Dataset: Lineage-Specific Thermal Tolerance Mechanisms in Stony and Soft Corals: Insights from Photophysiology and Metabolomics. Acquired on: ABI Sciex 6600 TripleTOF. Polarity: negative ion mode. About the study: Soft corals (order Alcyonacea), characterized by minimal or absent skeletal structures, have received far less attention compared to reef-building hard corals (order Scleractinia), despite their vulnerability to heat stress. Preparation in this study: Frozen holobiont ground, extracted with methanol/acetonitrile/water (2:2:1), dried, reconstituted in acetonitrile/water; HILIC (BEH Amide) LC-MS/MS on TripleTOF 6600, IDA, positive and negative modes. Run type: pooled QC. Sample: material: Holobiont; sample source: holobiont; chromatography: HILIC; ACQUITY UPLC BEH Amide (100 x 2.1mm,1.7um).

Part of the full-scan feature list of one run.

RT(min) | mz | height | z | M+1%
2.63 | 178.978 | 8.1e5 | - | -
2.64 | 462.299 | 7.0e6 | 1 | 30
2.64 | 1005.534 | 5.4e6 | 1 | 74
2.64 | 176.981 | 2.2e6 | - | -
2.64 | 170.911 | 1.9e6 | - | -
2.64 | 1008.534 | 1.6e6 | - | -
2.64 | 185.046 | 1.3e6 | - | -
2.64 | 154.934 | 1.1e6 | - | -
2.64 | 364.078 | 1.1e6 | - | -
2.64 | 193.000 | 9.7e5 | - | -
2.64 | 394.126 | 8.9e5 | - | -
2.64 | 505.158 | 8.9e5 | - | -
2.64 | 159.966 | 6.4e5 | - | -
2.65 | 667.410 | 1.3e7 | 1 | 43
2.65 | 124.991 | 9.5e6 | - | -
2.65 | 110.394 | 6.1e6 | 3 | 15
2.65 | 1051.486 | 2.3e6 | 1 | 37
2.65 | 496.158 | 2.1e6 | - | -
2.65 | 492.163 | 1.8e6 | - | -
2.65 | 878.569 | 1.6e6 | - | -
2.65 | 466.148 | 1.4e6 | - | -
2.65 | 579.284 | 1.2e6 | - | -
2.65 | 1049.477 | 1.1e6 | - | -
2.65 | 96.970 | 1.1e6 | - | -
2.65 | 133.041 | 1.1e6 | - | -
2.65 | 832.582 | 1.0e6 | - | -
2.66 | 110.170 | 5.3e6 | 3 | 30
2.66 | 241.031 | 4.9e6 | - | -
2.66 | 215.033 | 3.9e6 | - | -
2.66 | 110.281 | 3.3e6 | - | -
2.66 | 270.110 | 2.6e6 | - | -
2.66 | 521.289 | 2.6e6 | 1 | 29
2.66 | 342.120 | 2.1e6 | - | -
2.66 | 263.031 | 1.8e6 | - | -
2.66 | 155.866 | 1.7e6 | - | -
2.66 | 243.029 | 1.7e6 | - | -
2.66 | 590.260 | 1.5e6 | - | -
2.66 | 733.321 | 1.1e6 | - | -
2.66 | 386.067 | 1.1e6 | - | -
2.66 | 181.000 | 9.1e5 | - | -
2.66 | 333.207 | 8.7e5 | - | -
2.66 | 767.263 | 7.9e5 | - | -
2.67 | 222.018 | 1.3e7 | 1 | 8
2.67 | 94.925 | 1.2e7 | - | -
2.67 | 979.519 | 1.1e7 | 1 | 58
2.67 | 367.115 | 8.0e6 | 1 | 20
2.67 | 110.505 | 4.1e6 | - | -
2.67 | 575.227 | 3.0e6 | - | -
2.67 | 384.070 | 3.0e6 | - | -
2.67 | 549.228 | 3.0e6 | 1 | 41
2.67 | 228.028 | 2.1e6 | - | -
2.67 | 217.030 | 1.5e6 | - | -
2.67 | 206.022 | 1.5e6 | - | -
2.67 | 110.616 | 1.4e6 | - | -
2.67 | 577.243 | 1.2e6 | - | -
2.67 | 629.212 | 1.1e6 | - | -
2.67 | 243.992 | 1.1e6 | - | -
2.67 | 221.105 | 1.1e6 | - | -
2.67 | 176.035 | 1.0e6 | - | -
2.67 | 1011.528 | 9.5e5 | - | -
2.67 | 156.057 | 7.7e5 | - | -
2.67 | 233.057 | 7.2e5 | - | -
2.68 | 613.244 | 1.1e7 | 1 | 26
2.68 | 705.290 | 8.3e6 | 1 | 34
2.68 | 107.279 | 4.2e6 | - | -
2.68 | 107.390 | 2.4e6 | - | -
2.68 | 687.338 | 2.3e6 | 1 | 39
2.68 | 132.900 | 2.3e6 | - | -
2.68 | 210.041 | 2.1e6 | - | -
2.68 | 174.044 | 1.8e6 | - | -
2.68 | 152.047 | 1.5e6 | - | -
2.68 | 567.285 | 1.5e6 | - | -
2.68 | 985.526 | 1.3e6 | - | -
2.68 | 137.892 | 1.3e6 | - | -
2.68 | 361.115 | 9.8e5 | - | -
2.68 | 166.062 | 9.6e5 | - | -
2.68 | 781.280 | 9.4e5 | - | -
2.68 | 210.060 | 7.7e5 | - | -
2.68 | 155.046 | 7.5e5 | - | -
2.68 | 656.231 | 7.1e5 | - | -
2.68 | 448.284 | 6.6e5 | - | -
2.69 | 107.503 | 6.1e6 | 3 | 21
2.69 | 525.090 | 5.0e6 | - | -
2.69 | 107.615 | 3.9e6 | - | -
2.69 | 213.017 | 3.7e6 | - | -
2.69 | 527.087 | 3.6e6 | 1 | 34
2.69 | 665.185 | 3.2e6 | - | -
2.69 | 353.099 | 2.9e6 | - | -
2.69 | 489.126 | 2.6e6 | - | -
2.69 | 107.727 | 2.0e6 | - | -
2.69 | 243.099 | 2.0e6 | - | -
2.69 | 649.207 | 1.9e6 | - | -
2.69 | 575.253 | 1.6e6 | - | -
2.69 | 953.504 | 1.1e6 | - | -
2.69 | 311.296 | 1.1e6 | - | -
2.69 | 107.725 | 1.0e6 | - | -
2.69 | 107.837 | 1.0e6 | - | -
2.69 | 701.167 | 8.7e5 | - | -
2.69 | 337.104 | 8.1e5 | - | -
2.69 | 963.488 | 8.0e5 | - | -
